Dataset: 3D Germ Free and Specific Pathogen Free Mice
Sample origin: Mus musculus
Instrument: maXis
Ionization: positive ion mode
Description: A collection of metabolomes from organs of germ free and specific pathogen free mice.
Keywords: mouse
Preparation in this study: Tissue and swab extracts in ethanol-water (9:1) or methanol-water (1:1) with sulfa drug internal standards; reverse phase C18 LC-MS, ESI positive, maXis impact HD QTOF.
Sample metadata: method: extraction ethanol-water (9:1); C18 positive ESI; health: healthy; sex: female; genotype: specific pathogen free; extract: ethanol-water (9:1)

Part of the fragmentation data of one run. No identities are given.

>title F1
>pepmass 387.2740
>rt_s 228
m/z|RelativeIntensity
385.281|0.078
377.161|0.076
370.256|0.074
344.198|0.093
328.062|0.159
313.203|0.083
305.181|0.145
302.904|0.104
279.141|0.124
269.127|0.143
263.105|0.083
253.926|0.083
241.968|0.104
229.068|0.124
229.038|0.124
223.150|0.083
223.067|0.081
219.001|0.157
206.132|0.323
205.133|1.000
198.902|0.112
196.135|0.140
195.091|0.150
178.124|0.496
174.013|0.135
149.027|0.083
131.006|0.150
116.080|0.140

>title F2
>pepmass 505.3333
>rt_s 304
m/z|RelativeIntensity
505.333|1.000
447.232|0.108
430.092|0.078
389.012|0.114
381.168|0.092
378.035|0.108
373.188|0.080
370.226|0.096
366.921|0.082
359.896|0.106
337.202|0.133
336.151|0.084
333.953|0.094
330.230|0.086
319.048|0.104
317.166|0.078
317.141|0.090
316.925|0.145
305.195|0.104
298.990|0.104
249.154|0.084
246.063|0.078
237.104|0.076
207.020|0.104
151.012|0.102
118.003|0.088
112.096|0.115
91.895|0.100

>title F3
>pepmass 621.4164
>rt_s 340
m/z|RelativeIntensity
621.413|1.000
615.964|0.101
585.304|0.101
561.991|0.096
558.007|0.131
551.060|0.101
540.001|0.143
486.983|0.156
479.032|0.141
463.892|0.156
457.020|0.116
437.008|0.104
434.145|0.146
430.892|0.116
405.000|0.101
400.926|0.094
373.845|0.106
356.937|0.141
351.241|0.099
348.938|0.096
334.818|0.175
303.946|0.153
295.153|0.104
281.131|0.133
245.001|0.121
230.249|0.114
224.039|0.138
215.132|0.128

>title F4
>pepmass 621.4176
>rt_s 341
m/z|RelativeIntensity
621.415|1.000
613.008|0.080
577.267|0.073
565.120|0.102
546.195|0.089
540.052|0.105
485.221|0.096
439.105|0.077
400.095|0.108
392.832|0.089
381.249|0.072
321.100|0.080
302.071|0.078
294.071|0.073
281.011|0.123
278.083|0.086
261.036|0.096
259.980|0.081
242.209|0.100
241.028|0.077
230.101|0.110
223.037|0.089
209.122|0.102
205.165|0.081
155.049|0.104
136.078|0.077
130.970|0.072
115.087|0.097

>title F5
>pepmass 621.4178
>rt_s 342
m/z|RelativeIntensity
621.415|1.000
442.373|0.113
433.148|0.111
409.699|0.121
403.211|0.115
359.262|0.156
347.147|0.109
345.165|0.104
310.024|0.164
289.812|0.111
285.236|0.115
274.267|0.111
271.093|0.121
265.179|0.111
261.965|0.121
253.123|0.123
239.965|0.109
212.082|0.123
186.159|0.137
155.150|0.156
145.113|0.127
145.074|0.104
141.005|0.104
129.067|0.148
119.096|0.135
105.086|0.104
102.076|0.182
81.088|0.148

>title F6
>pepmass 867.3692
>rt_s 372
m/z|RelativeIntensity
796.913|0.042
759.271|0.042
656.529|0.040
591.013|0.047
473.143|0.057
455.165|0.263
454.170|0.256
453.167|1.000
452.815|0.048
437.245|0.044
244.796|0.046
173.091|0.051

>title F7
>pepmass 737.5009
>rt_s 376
m/z|RelativeIntensity
737.502|1.000
711.814|0.068
705.321|0.073
683.320|0.089
674.502|0.100
591.883|0.070
585.974|0.079
583.215|0.073
535.015|0.092
522.046|0.109
517.903|0.080
491.936|0.077
472.654|0.094
469.966|0.085
438.247|0.070
438.194|0.082
437.197|0.317
397.131|0.097
372.862|0.091
367.207|0.077
349.158|0.088
339.179|0.091
306.864|0.074
301.104|0.083
255.119|0.076
237.135|0.077
185.132|0.071
102.064|0.083

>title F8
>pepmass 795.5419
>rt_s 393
m/z|RelativeIntensity
795.543|1.000
769.504|0.118
751.987|0.106
741.097|0.115
728.816|0.101
696.285|0.108
674.930|0.120
623.109|0.122
608.719|0.113
604.250|0.099
583.123|0.108
562.609|0.141
538.390|0.113
523.482|0.099
498.833|0.106
461.019|0.111
437.193|0.111
428.103|0.134
354.231|0.108
251.125|0.108
240.908|0.146
190.084|0.158
185.078|0.134
184.080|0.139
176.143|0.139
164.923|0.122
142.951|0.129
117.100|0.118

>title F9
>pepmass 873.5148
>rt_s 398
m/z|RelativeIntensity
613.350|0.063
597.338|0.205
596.334|0.334
595.329|1.000
539.269|0.066
336.158|0.078
335.153|0.074
317.142|0.059

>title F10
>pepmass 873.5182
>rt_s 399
m/z|RelativeIntensity
701.493|0.120
666.261|0.090
635.315|0.098
615.377|0.102
613.319|0.137
598.315|0.092
597.329|0.102
596.335|0.390
595.433|0.085
595.329|1.000
593.326|0.110
578.514|0.097
570.168|0.085
544.324|0.103
542.327|0.087
537.417|0.087
528.149|0.093
523.286|0.087
481.197|0.087
424.155|0.100
354.220|0.113
354.172|0.078
353.163|0.238
335.193|0.137
327.116|0.098
301.179|0.080
299.248|0.115
247.925|0.120

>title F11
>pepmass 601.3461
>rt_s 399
m/z|RelativeIntensity
598.327|0.094
590.027|0.115
569.309|0.096
539.276|0.086
506.024|0.086
500.121|0.096
489.078|0.085
484.709|0.103
429.152|0.090
405.196|0.117
391.246|0.086
361.182|0.132
353.173|0.201
344.180|0.094
339.245|0.100
335.147|0.113
324.159|0.271
323.159|1.000
323.123|0.130
321.182|0.090
307.104|0.102
296.164|0.100
283.171|0.083
282.108|0.113
273.892|0.118
233.023|0.085
152.962|0.092
142.954|0.124

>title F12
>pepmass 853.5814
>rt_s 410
m/z|RelativeIntensity
853.588|1.000
849.275|0.090
838.419|0.094
814.572|0.119
807.993|0.083
671.191|0.115
641.946|0.121
569.774|0.100
529.026|0.109
526.291|0.084
519.310|0.107
518.324|0.088
516.320|0.083
507.201|0.104
503.282|0.096
497.227|0.117
486.255|0.102
459.244|0.140
437.053|0.094
409.244|0.092
391.249|0.092
386.456|0.081
319.940|0.098
296.062|0.092
247.168|0.115
176.143|0.098
147.990|0.081
104.117|0.146

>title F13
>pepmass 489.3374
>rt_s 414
m/z|RelativeIntensity
489.340|1.000
487.312|0.223
462.223|0.125
438.188|0.130
437.185|0.211
429.210|0.113
424.225|0.122
421.976|0.137
419.232|0.144
419.179|0.527
419.118|0.108
402.181|0.127
383.150|0.139
373.879|0.141
373.176|0.130
372.221|0.127
372.172|0.139
371.163|0.276
358.245|0.108
357.268|0.125
353.206|0.146
334.327|0.110
333.151|0.130
330.030|0.127
284.188|0.146
261.045|0.144
187.117|0.113
142.952|0.285

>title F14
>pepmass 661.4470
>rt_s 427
m/z|RelativeIntensity
661.448|1.000
605.442|0.093
602.233|0.091
551.882|0.093
523.377|0.104
484.276|0.093
483.218|0.129
478.319|0.093
451.208|0.106
428.086|0.112
420.279|0.106
398.232|0.108
396.318|0.104
393.265|0.117
371.232|0.125
363.233|0.114
317.204|0.121
279.094|0.093
267.157|0.102
257.231|0.144
242.989|0.119
230.086|0.097
189.009|0.172
168.057|0.104
149.061|0.108
138.065|0.114
107.094|0.144
100.093|0.131

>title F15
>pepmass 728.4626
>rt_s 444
m/z|RelativeIntensity
728.459|1.000
726.441|0.327
726.390|0.306
664.999|0.361
656.264|0.299
632.994|0.293
620.028|0.286
609.019|0.286
575.970|0.293
570.972|0.327
570.269|0.313
543.931|0.293
521.216|0.408
468.322|0.272
465.247|0.306
443.222|0.333
437.200|0.306
407.180|0.340
391.274|0.354
391.199|0.340
382.124|0.306
371.168|0.279
364.261|0.279
359.662|0.497
352.849|0.395
283.114|0.272
262.912|0.293
86.995|0.333

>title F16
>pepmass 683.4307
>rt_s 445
m/z|RelativeIntensity
683.434|1.000
650.182|0.106
630.285|0.113
622.207|0.122
551.513|0.120
548.381|0.111
546.353|0.120
497.799|0.142
496.403|0.109
479.128|0.182
451.175|0.151
406.274|0.124
405.337|0.151
369.235|0.140
361.198|0.120
360.152|0.131
341.158|0.115
338.798|0.113
302.078|0.144
293.206|0.106
260.192|0.153
223.097|0.100
201.117|0.104
198.034|0.111
184.077|0.115
155.017|0.149
146.986|0.109
135.085|0.124

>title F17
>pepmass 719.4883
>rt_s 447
m/z|RelativeIntensity
719.488|1.000
677.453|0.113
599.402|0.139
527.318|0.111
501.353|0.122
465.229|0.117
462.113|0.113
439.005|0.104
423.759|0.137
421.201|0.117
393.226|0.106
393.187|0.111
381.234|0.133
373.227|0.108
367.218|0.104
365.225|0.133
346.307|0.104
345.967|0.113
307.146|0.106
306.861|0.115
289.149|0.104
229.092|0.104
209.117|0.122
184.076|0.248
147.084|0.130
142.959|0.108
133.089|0.111
107.974|0.135

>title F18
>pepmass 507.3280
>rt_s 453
m/z|RelativeIntensity
507.327|1.000
505.314|0.066
492.249|0.077
461.202|0.094
460.179|0.083
422.234|0.088
412.234|0.086
403.239|0.074
391.370|0.085
357.280|0.092
356.206|0.080
318.825|0.097
301.208|0.065
298.997|0.096
285.148|0.076
279.062|0.066
262.184|0.083
252.137|0.071
243.122|0.122
230.110|0.080
200.109|0.079
155.075|0.085
145.103|0.065
141.962|0.092
139.078|0.068
127.042|0.077
112.062|0.099
98.993|0.094

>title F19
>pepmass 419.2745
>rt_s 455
m/z|RelativeIntensity
419.275|1.000
416.288|0.065
362.245|0.070
333.162|0.107
323.188|0.070
315.204|0.107
296.247|0.130
290.964|0.089
288.072|0.072
263.015|0.098
253.120|0.122
251.040|0.089
250.234|0.109
250.105|0.089
247.031|0.124
215.179|0.113
171.068|0.252
164.080|0.085
147.119|0.133
147.088|0.107
112.066|0.124

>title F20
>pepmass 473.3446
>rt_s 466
m/z|RelativeIntensity
473.345|1.000
470.488|0.036
457.327|0.036
452.472|0.031
418.241|0.034
417.290|0.040
417.111|0.032
412.238|0.032
408.364|0.049
385.242|0.044
373.012|0.037
357.227|0.055
318.275|0.040
303.247|0.036
281.201|0.044
263.138|0.042
233.072|0.031
225.085|0.049
223.097|0.034
193.056|0.054
181.020|0.033
176.069|0.041
164.936|0.034
147.121|0.036
137.074|0.035
107.100|0.034
86.104|0.031
70.946|0.055

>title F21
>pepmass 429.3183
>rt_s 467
m/z|RelativeIntensity
429.318|1.000
426.747|0.018
406.434|0.029
386.295|0.025
373.219|0.016
371.815|0.018
328.078|0.017
327.101|0.027
325.331|0.028
318.076|0.029
317.201|0.022
312.239|0.016
303.849|0.023
300.118|0.025
277.122|0.021
236.935|0.019
234.047|0.016
217.063|0.017
174.091|0.026
172.989|0.017
171.086|0.018
163.118|0.022
152.061|0.017
120.098|0.016
113.140|0.021
109.107|0.021
107.093|0.022
60.012|0.018

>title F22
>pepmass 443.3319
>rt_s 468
m/z|RelativeIntensity
443.331|1.000
385.172|0.105
380.857|0.109
346.189|0.105
344.228|0.101
320.125|0.109
298.205|0.121
297.204|0.321
289.846|0.109
279.221|0.141
262.879|0.105
253.138|0.105
247.099|0.127
206.112|0.127
199.067|0.105
190.128|0.133
189.099|0.113
181.125|0.194
177.168|0.107
174.102|0.141
166.105|0.127
165.092|0.288
161.063|0.151
139.853|0.131
124.068|0.133
123.045|0.117
107.090|0.109
95.096|0.113

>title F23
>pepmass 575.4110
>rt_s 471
m/z|RelativeIntensity
575.409|1.000
559.337|0.082
527.177|0.099
513.317|0.099
511.247|0.086
506.136|0.113
485.318|0.091
446.332|0.142
395.180|0.091
378.255|0.109
374.118|0.095
370.054|0.105
357.212|0.086
355.190|0.084
341.262|0.089
309.020|0.084
298.240|0.103
297.242|0.212
279.105|0.099
237.897|0.138
234.981|0.097
215.132|0.111
208.071|0.082
201.140|0.105
195.936|0.125
184.076|0.086
177.099|0.080
129.100|0.134

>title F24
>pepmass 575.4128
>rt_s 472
m/z|RelativeIntensity
575.415|1.000
573.311|0.176
519.289|0.133
514.336|0.167
513.335|0.099
512.125|0.097
479.149|0.135
471.135|0.099
463.375|0.135
443.126|0.104
436.897|0.129
435.302|0.135
429.297|0.151
406.992|0.124
385.199|0.093
376.248|0.090
361.247|0.167
323.177|0.095
319.141|0.104
305.213|0.140
299.249|0.117
298.245|0.117
297.236|0.280
294.136|0.099
277.119|0.104
244.874|0.135
169.087|0.117
107.972|0.097

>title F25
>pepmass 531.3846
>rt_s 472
m/z|RelativeIntensity
531.388|1.000
513.241|0.067
509.281|0.075
487.177|0.079
456.210|0.081
427.323|0.067
407.293|0.067
392.214|0.076
391.070|0.067
365.188|0.227
359.297|0.091
342.103|0.065
339.293|0.068
302.123|0.072
300.150|0.068
288.961|0.078
280.155|0.097
280.059|0.082
265.183|0.110
249.132|0.100
197.120|0.084
177.070|0.117
171.120|0.079
144.021|0.084
143.023|0.068
115.083|0.079
111.073|0.075
97.111|0.091

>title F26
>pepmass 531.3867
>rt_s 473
m/z|RelativeIntensity
531.387|1.000
472.067|0.072
447.013|0.078
419.074|0.074
385.238|0.077
366.209|0.066
366.149|0.081
365.185|0.119
361.141|0.065
355.925|0.087
355.231|0.073
352.113|0.083
347.211|0.072
309.223|0.081
299.121|0.070
297.241|0.077
291.202|0.065
289.165|0.070
283.194|0.088
281.148|0.085
251.207|0.064
249.892|0.068
205.123|0.080
164.939|0.070
147.090|0.085
144.097|0.073
124.945|0.068
97.111|0.074

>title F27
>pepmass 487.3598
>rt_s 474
m/z|RelativeIntensity
487.362|1.000
485.244|0.056
473.532|0.078
441.516|0.061
441.286|0.074
429.198|0.051
407.276|0.054
395.848|0.072
384.286|0.048
376.270|0.042
371.244|0.050
343.214|0.047
335.262|0.050
334.971|0.063
311.846|0.056
299.004|0.053
298.269|0.044
294.150|0.051
282.983|0.048
282.128|0.076
263.195|0.058
254.817|0.044
227.045|0.050
179.073|0.086
167.141|0.068
164.918|0.058
158.964|0.049
97.105|0.072

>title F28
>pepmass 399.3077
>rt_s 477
m/z|RelativeIntensity
399.308|1.000
397.228|0.054
383.123|0.047
357.152|0.070
312.310|0.047
303.261|0.055
297.302|0.080
296.299|0.053
286.119|0.045
286.065|0.089
285.124|0.049
267.070|0.051
263.231|0.072
230.095|0.080
210.043|0.036
209.137|0.105
184.071|0.076
158.088|0.055
157.098|0.065
153.159|0.089
148.998|0.076
142.954|0.082
141.068|0.055
137.142|0.086
123.127|0.078
117.966|0.078

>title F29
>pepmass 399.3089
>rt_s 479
m/z|RelativeIntensity
399.307|1.000
397.228|0.070
359.247|0.046
346.311|0.057
341.229|0.070
338.236|0.067
329.291|0.057
321.354|0.087
315.201|0.056
308.297|0.066
307.303|0.049
298.152|0.054
296.295|0.106
285.105|0.072
251.128|0.088
247.144|0.062
201.038|0.066
191.018|0.066
189.162|0.068
172.953|0.051
171.867|0.060
164.936|0.065
135.087|0.075
134.999|0.077
134.105|0.066
133.000|0.057
97.105|0.082
77.044|0.070

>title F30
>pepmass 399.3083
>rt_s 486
m/z|RelativeIntensity
399.310|1.000
397.244|0.144
396.450|0.082
386.179|0.100
364.219|0.060
362.207|0.082
357.145|0.071
353.357|0.082
351.327|0.081
343.185|0.074
331.202|0.073
327.077|0.057
325.210|0.085
324.214|0.079
301.139|0.057
293.247|0.068
276.085|0.087
229.123|0.071
204.978|0.079
188.231|0.078
184.082|0.068
172.211|0.060
165.023|0.112
164.918|0.068
139.088|0.089
130.055|0.059
124.042|0.089
81.080|0.089
